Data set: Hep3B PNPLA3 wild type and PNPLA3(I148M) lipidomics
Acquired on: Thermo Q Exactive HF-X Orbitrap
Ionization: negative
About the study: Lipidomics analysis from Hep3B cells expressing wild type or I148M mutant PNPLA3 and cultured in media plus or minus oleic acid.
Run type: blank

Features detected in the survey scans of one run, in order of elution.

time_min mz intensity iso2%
7.61 298.156 1.5e4 -
7.61 263.065 1.0e4 -
7.62 1123.038 2.6e4 -
7.62 1113.053 2.4e4 -
7.62 414.890 1.0e4 -
7.62 502.026 8.7e3 -
7.62 229.937 8.7e3 -
7.64 566.905 1.5e4 -
7.64 436.949 1.3e4 -
7.64 203.936 9.7e3 -
7.64 295.951 8.8e3 -
7.65 241.144 1.2e4 -
7.67 243.496 1.0e4 -
7.67 299.223 9.2e3 -
7.67 217.112 9.0e3 -
7.68 492.899 1.7e4 -
7.68 560.887 1.4e4 -
7.68 229.008 1.4e4 -
7.68 488.000 1.2e4 -
7.70 257.139 1.1e4 -
7.70 765.610 1.1e4 -
7.70 217.072 9.0e3 -
7.70 289.092 8.7e3 -
7.71 283.192 1.6e4 -
7.71 249.033 1.3e4 -
7.71 239.129 1.1e4 -
7.71 315.116 1.1e4 -
7.71 396.891 8.2e3 -
7.73 628.875 1.1e4 -
7.73 649.125 1.0e4 -
7.73 670.863 9.7e3 -
7.73 309.172 8.8e3 -
7.74 272.861 1.6e4 -
7.74 213.113 1.1e4 -
7.74 283.264 1.1e4 -
7.76 246.093 1.0e4 -
7.76 210.916 8.8e3 -
7.76 229.937 7.8e3 -
7.77 1223.029 1.2e4 -
7.77 224.999 1.0e4 -
7.77 203.941 9.0e3 -
7.77 499.157 8.4e3 -
7.81 712.842 9.3e3 -
7.81 271.155 8.0e3 -
7.84 1245.050 8.9e3 -
7.85 355.322 8.4e3 -
7.85 241.181 8.0e3 -
7.85 273.098 7.4e3 -
7.85 215.005 6.7e3 -
7.87 266.862 6.7e3 -
7.88 718.857 1.2e4 -
7.88 761.605 1.0e4 -
7.88 427.379 7.4e3 -
7.90 243.496 1.7e4 -
7.90 242.906 9.1e3 -
7.90 634.893 9.1e3 -
7.91 466.900 1.1e4 -
7.91 299.223 1.1e4 -
7.91 323.123 8.9e3 -
7.93 333.095 9.0e3 -
7.94 336.942 1.2e4 -
7.94 262.976 8.9e3 -
7.98 297.162 9.5e3 -
7.98 221.082 8.6e3 -
7.98 356.924 7.7e3 -
7.99 204.956 1.2e4 -
7.99 203.092 7.2e3 -
8.01 436.949 9.7e3 -
8.02 398.372 1.1e4 -
8.04 712.841 1.3e4 -
8.04 299.186 8.3e3 -
8.05 204.041 1.4e4 -
8.05 472.082 1.0e4 -
8.05 283.264 1.0e4 -
8.05 271.155 8.6e3 -
8.05 367.907 7.2e3 -
8.07 332.922 1.3e4 -
8.07 286.027 1.2e4 -
8.08 420.906 1.0e4 -
8.08 309.172 6.5e3 -
8.10 214.503 2.4e4 -
8.10 1213.046 1.9e4 -
8.10 335.891 1.5e4 -
8.10 398.912 1.1e4 -
8.10 394.892 1.0e4 -
8.13 1107.063 2.3e4 -
8.13 239.903 1.0e4 -
8.13 634.892 7.5e3 -
8.15 203.941 9.5e3 -
8.15 455.154 7.7e3 -
8.16 887.620 1.2e4 -
8.16 294.179 1.1e4 -
8.16 213.077 7.6e3 -
8.18 1145.059 2.9e4 -
8.18 343.995 1.3e4 -
8.18 260.916 8.0e3 -
8.20 1411.018 1.4e4 -
8.20 243.953 1.2e4 -
8.20 271.192 1.2e4 -
8.20 315.116 9.5e3 -
8.20 231.124 9.0e3 -
8.20 227.129 8.5e3 -
8.21 297.244 1.5e4 -
8.21 242.906 1.4e4 -
8.21 509.494 1.3e4 -
8.21 640.843 1.2e4 -
8.21 269.861 1.1e4 -
8.21 269.176 6.4e3 -
8.23 1245.053 1.4e4 -
8.23 608.893 1.3e4 -
8.23 270.860 1.0e4 -
8.23 229.008 1.0e4 -
8.23 426.404 9.8e3 -
8.23 585.344 8.9e3 -
8.24 323.123 1.5e4 -
8.24 243.496 1.1e4 -
8.24 302.832 9.7e3 -
8.24 266.862 8.1e3 -
8.26 1212.035 1.2e4 -
8.26 229.108 1.1e4 -
8.26 374.907 8.5e3 -
8.27 504.937 1.1e4 -
8.27 241.144 8.5e3 -
8.29 862.594 1.1e4 -
8.29 396.891 9.1e3 -
8.30 333.095 1.0e4 -
8.30 299.223 8.0e3 -
8.30 430.069 6.9e3 -
8.32 296.982 1.7e4 -
8.32 1313.037 1.4e4 -
8.32 373.050 1.0e4 -
8.32 203.941 9.9e3 -
8.32 216.981 8.7e3 -
8.33 210.916 1.3e4 -
8.33 754.826 8.7e3 -
8.33 779.531 8.7e3 -
8.33 217.072 7.6e3 -
8.35 302.833 1.1e4 -
8.35 336.942 9.6e3 -
8.37 414.890 1.0e4 -
8.37 761.605 9.2e3 -
8.37 488.000 9.1e3 -
8.38 327.180 1.1e4 -
8.38 612.835 1.0e4 -
8.38 271.155 9.4e3 -
8.38 225.113 8.0e3 -
8.41 717.612 1.4e4 -
8.41 634.892 1.0e4 -
8.41 221.082 8.4e3 -
8.41 287.223 8.1e3 -
8.41 409.369 7.3e3 -
8.43 858.575 1.3e4 -
8.43 285.909 1.2e4 -
8.43 297.162 9.7e3 -
8.43 410.314 7.3e3 -
8.43 309.172 6.9e3 -
8.44 666.845 1.5e4 -
8.44 758.589 1.4e4 -
8.44 1313.040 1.3e4 -
8.44 283.265 8.2e3 -
8.44 389.120 6.7e3 -
8.46 311.223 1.6e4 -
8.46 330.036 7.6e3 -
8.46 290.942 7.5e3 -
8.46 295.228 7.3e3 -
8.47 504.867 8.8e3 -
8.47 243.496 8.8e3 -
8.49 1289.059 2.8e4 -
8.49 1269.054 1.2e4 -
8.49 204.957 8.2e3 -
8.49 708.830 7.6e3 -
8.50 734.838 9.3e3 -
8.50 511.473 9.3e3 -
8.52 241.108 1.1e4 -
8.52 761.602 1.1e4 -
8.54 1357.045 1.8e4 -
8.54 436.949 1.1e4 -
8.54 394.892 1.1e4 -
8.54 261.099 7.7e3 -
8.55 396.892 1.3e4 -
8.55 283.265 8.8e3 -
8.55 398.912 7.9e3 -
8.57 221.081 7.5e3 -
8.58 945.204 2.8e4 -
8.58 540.906 1.5e4 -
8.58 243.953 1.2e4 -
8.58 273.034 1.1e4 -
8.58 298.958 7.9e3 -
8.60 1109.078 1.5e4 -
8.60 235.933 1.1e4 -
8.60 672.860 1.1e4 -
8.61 398.372 1.4e4 -
8.61 227.129 1.3e4 -
8.61 717.612 9.7e3 -
8.61 223.028 9.5e3 -
8.61 355.322 7.0e3 -
8.61 299.223 6.5e3 -
8.61 572.924 6.3e3 -
8.63 608.893 1.4e4 -
8.63 440.420 1.3e4 -
8.63 773.642 1.2e4 -
8.63 230.910 1.1e4 -
8.63 336.942 1.0e4 -
8.64 214.501 2.9e4 -
8.66 257.939 1.1e4 -
8.67 248.887 1.2e4 -
8.67 409.369 7.1e3 -
8.69 271.192 1.3e4 -
8.69 1313.042 1.1e4 -
8.69 708.831 1.1e4 -
8.69 367.907 9.7e3 -
8.69 262.976 8.6e3 -
8.70 628.875 1.2e4 -
8.75 332.922 1.3e4 -
8.75 634.894 1.1e4 -
8.75 302.833 1.0e4 -
8.75 224.999 9.4e3 -
8.77 817.567 3.3e4 -
8.77 203.936 1.2e4 -
8.77 302.829 1.1e4 -
8.77 204.114 1.0e4 -
8.77 712.841 9.4e3 -
8.78 214.504 2.8e4 -
8.78 1362.978 1.4e4 -
8.78 602.876 1.3e4 -
8.78 298.156 1.3e4 -
8.78 412.388 9.7e3 -
8.81 387.103 1.6e4 -
8.81 466.900 1.4e4 -
8.81 506.982 1.0e4 -
8.81 204.957 9.6e3 -
8.81 504.867 9.4e3 -
8.81 241.144 7.7e3 -
8.83 509.494 1.1e4 -
8.83 227.129 1.0e4 -
8.83 226.994 8.5e3 -
8.84 1291.074 2.1e4 -
8.84 273.034 1.3e4 -
8.87 504.937 1.1e4 -
8.89 692.559 2.1e4 -
8.89 414.889 1.2e4 -
8.89 409.369 1.1e4 -
8.89 420.906 1.0e4 -
8.89 729.617 8.2e3 -
8.90 1313.044 1.1e4 -
8.90 285.909 1.1e4 -
8.90 754.827 1.1e4 -
8.90 373.051 9.3e3 -
8.90 327.181 8.9e3 -
8.92 749.604 3.4e4 -
8.92 720.582 1.7e4 -
8.92 213.077 1.1e4 -
8.92 333.096 9.5e3 -
8.93 236.105 1.9e4 -
8.93 472.918 1.6e4 -
8.93 277.145 1.5e4 -
8.93 424.912 1.4e4 -
8.93 862.596 1.2e4 -
8.93 404.930 1.2e4 -
8.95 241.108 1.2e4 -
8.95 271.192 1.1e4 -
8.95 818.570 1.0e4 -
8.97 336.942 1.8e4 -
8.97 229.008 1.3e4 -
8.97 714.562 1.2e4 -
8.97 368.890 1.0e4 -
8.98 1226.983 1.9e4 -
9.00 214.503 3.6e4 -
9.00 718.857 1.5e4 -
9.01 608.894 1.3e4 -
9.01 257.140 1.0e4 -
9.03 703.591 2.5e4 -
9.03 534.888 1.7e4 -
9.03 795.635 1.6e4 -
9.03 242.921 1.6e4 -
9.03 816.606 1.4e4 -
9.03 862.595 1.4e4 -
9.03 306.919 9.4e3 -
9.04 271.155 8.7e3 -
9.04 871.001 7.8e3 -
9.06 335.891 1.2e4 -
9.07 693.555 2.1e4 -
9.07 682.620 1.8e4 -
9.07 311.223 1.6e4 -
9.07 699.608 1.4e4 -
9.07 754.828 1.3e4 -
9.07 297.162 1.1e4 -
9.09 269.213 1.5e4 -
9.09 323.123 1.5e4 -
9.09 440.420 1.5e4 -
9.09 566.905 1.3e4 -
9.09 504.867 1.0e4 -
9.09 396.891 9.1e3 -
9.10 239.129 1.3e4 -
9.10 420.906 1.0e4 -
9.10 374.906 9.0e3 -
9.12 773.643 1.1e4 -
9.13 560.887 1.3e4 -
9.13 295.952 8.9e3 -
9.13 200.119 8.0e3 -
9.15 681.616 2.7e4 -
9.15 481.333 1.6e4 -
9.15 698.606 1.5e4 -
9.15 245.984 1.5e4 -
9.15 482.467 1.1e4 -
9.15 666.847 9.9e3 -
9.15 213.077 9.0e3 -
9.16 285.909 6.5e3 -
9.19 257.939 1.3e4 -
9.21 402.985 1.0e4 -
9.22 842.581 2.2e4 -
9.22 718.857 1.5e4 -
9.22 717.611 1.2e4 -
9.22 249.032 1.1e4 -
9.22 225.113 8.7e3 -
9.24 214.501 2.5e4 -
9.24 235.932 8.8e3 -
9.25 399.185 1.3e4 -
9.25 299.223 6.7e3 -
9.25 204.114 6.5e3 -
9.27 404.930 1.6e4 -
9.27 356.924 1.2e4 -
9.27 436.950 1.2e4 -
9.27 572.924 9.5e3 -
9.27 333.096 9.2e3 -
9.27 224.999 9.1e3 -
9.27 229.937 8.8e3 -
9.27 267.010 7.5e3 -
9.28 440.419 1.4e4 -
9.28 248.889 8.9e3 -
9.30 242.498 2.7e4 -
9.30 670.863 1.2e4 -
9.30 373.050 1.2e4 -
9.31 427.380 9.1e3 -
9.33 242.906 1.2e4 -
9.33 414.890 8.1e3 -
9.33 260.036 7.2e3 -
9.36 717.573 1.4e4 -
9.36 750.607 1.3e4 -
9.36 368.889 1.1e4 -
9.36 229.090 1.0e4 -
9.36 256.955 8.9e3 -
9.39 835.043 1.5e4 -
9.39 302.831 1.2e4 -
9.40 456.415 1.2e4 -
9.40 398.912 1.1e4 -
9.40 712.840 1.1e4 -
9.40 466.900 9.1e3 -
9.42 634.892 1.1e4 -
9.42 420.906 1.1e4 -
9.42 510.882 1.1e4 -
9.42 396.891 9.8e3 -
9.42 506.982 8.3e3 -
9.44 550.865 2.3e4 -
9.44 409.311 1.5e4 -
9.44 203.941 1.5e4 -
9.44 488.000 1.1e4 -
9.44 221.082 9.4e3 -
9.44 464.879 8.2e3 -
9.45 272.861 1.8e4 -
9.45 394.892 1.3e4 -
9.45 266.862 9.8e3 -
9.47 298.157 1.2e4 -
9.47 773.642 1.2e4 -
9.47 482.467 9.2e3 -
9.48 728.604 2.5e4 -
9.48 754.827 1.3e4 -
9.50 472.083 6.5e3 -
9.51 1305.090 1.9e4 -
9.51 799.085 1.3e4 -
9.53 242.906 9.0e3 -
9.53 286.027 9.0e3 -
9.53 216.981 8.2e3 -
9.54 297.162 1.1e4 -
9.54 801.083 1.0e4 -
9.54 424.912 9.9e3 -
9.56 602.876 1.7e4 -
9.56 302.831 1.2e4 -
9.56 356.924 1.1e4 -
9.57 472.918 1.4e4 -
9.57 213.076 1.1e4 -
9.57 837.041 9.3e3 -
9.57 235.933 9.0e3 -
9.57 335.052 8.7e3 -
9.57 299.187 7.7e3 -
9.57 682.620 6.7e3 -
9.59 271.192 1.3e4 -
9.59 598.856 1.2e4 -
9.59 869.004 1.2e4 -
9.59 235.085 8.2e3 -
9.60 817.568 1.8e4 -
9.60 857.572 1.8e4 -
9.60 572.855 1.5e4 -
9.60 311.223 1.3e4 -
9.60 585.344 1.2e4 -
9.60 511.474 1.2e4 -
9.60 466.900 1.1e4 -
9.60 256.955 9.7e3 -
9.60 707.633 8.5e3 -
9.62 227.129 1.4e4 -
